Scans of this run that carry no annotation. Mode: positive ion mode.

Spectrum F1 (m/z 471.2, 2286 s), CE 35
top (>50%):
441.2
high (20-50%):
259.1
mid (5-20%):
277.1	440.2	442.3
low (<5%):
203.1	234.1	309.2	439.4

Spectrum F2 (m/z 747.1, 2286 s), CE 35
top (>50%):
247.0	288.9	301.0	425.2	427.0	443.2	579.3	595.1
high (20-50%):
271.1	283.1	287.1	299.0	409.2	451.2	459.2	620.9	728.9
mid (5-20%):
226.0	229.1	263.4	274.9	303.3	305.1	316.9	407.4	440.5	478.1	487.0	531.0	550.0	559.4	561.2	576.5	577.2	643.4
low (<5%):
558.1

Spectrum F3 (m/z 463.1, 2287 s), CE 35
top (>50%):
301.1

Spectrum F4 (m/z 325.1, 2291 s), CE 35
top (>50%):
268.2
mid (5-20%):
269.1	271.0	288.4	289.1
low (<5%):
212.1	306.9

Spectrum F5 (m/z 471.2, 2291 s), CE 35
top (>50%):
441.2
high (20-50%):
259.1	440.4
mid (5-20%):
277.1	442.3
low (<5%):
234.2	439.3

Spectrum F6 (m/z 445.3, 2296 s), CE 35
top (>50%):
383.3	427.3
high (20-50%):
158.0	217.0	385.5	410.3
mid (5-20%):
156.9	175.1	199.1	200.1	270.1	323.2	331.1	348.3	349.2	366.5	367.3	374.2	384.8	392.3	409.3	428.4
low (<5%):
159.0	189.2	234.2	252.0	305.3	350.3

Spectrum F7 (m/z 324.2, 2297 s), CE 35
top (>50%):
268.1
low (<5%):
212.1

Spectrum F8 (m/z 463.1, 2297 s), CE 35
top (>50%):
301.1

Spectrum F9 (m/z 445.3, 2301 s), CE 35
top (>50%):
383.4	427.3
high (20-50%):
158.0	217.2	385.3	410.3
mid (5-20%):
157.1	175.1	199.1	348.3	349.3	365.3	366.4	367.4	374.2	392.2	409.6	428.4
low (<5%):
200.1	216.1	235.0	252.1	270.1	305.3	323.4	331.4	350.3	368.3	393.2

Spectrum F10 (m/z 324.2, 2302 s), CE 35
top (>50%):
268.2
low (<5%):
212.1

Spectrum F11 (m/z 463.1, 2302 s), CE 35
top (>50%):
301.1

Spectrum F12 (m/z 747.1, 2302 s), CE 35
top (>50%):
425.3	443.0
high (20-50%):
299.1	305.0	317.0	455.1	577.0	578.9	584.7	728.9
mid (5-20%):
245.2	246.9	257.1	263.0	273.1	275.0	283.0	286.9	289.1	315.0	407.2	451.1	459.0	471.3	473.3	541.1	583.6	614.2	619.5	620.6	626.7	665.6	701.1	702.6
low (<5%):
302.2	409.2

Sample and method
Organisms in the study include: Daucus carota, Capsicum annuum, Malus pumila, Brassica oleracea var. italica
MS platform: LTQ-FT (Thermo Fisher Scientific)
This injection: organism: Vitis sp.; isolate: KDRI2022_SE62_KP007; tissue: flesh of fruit
Dataset: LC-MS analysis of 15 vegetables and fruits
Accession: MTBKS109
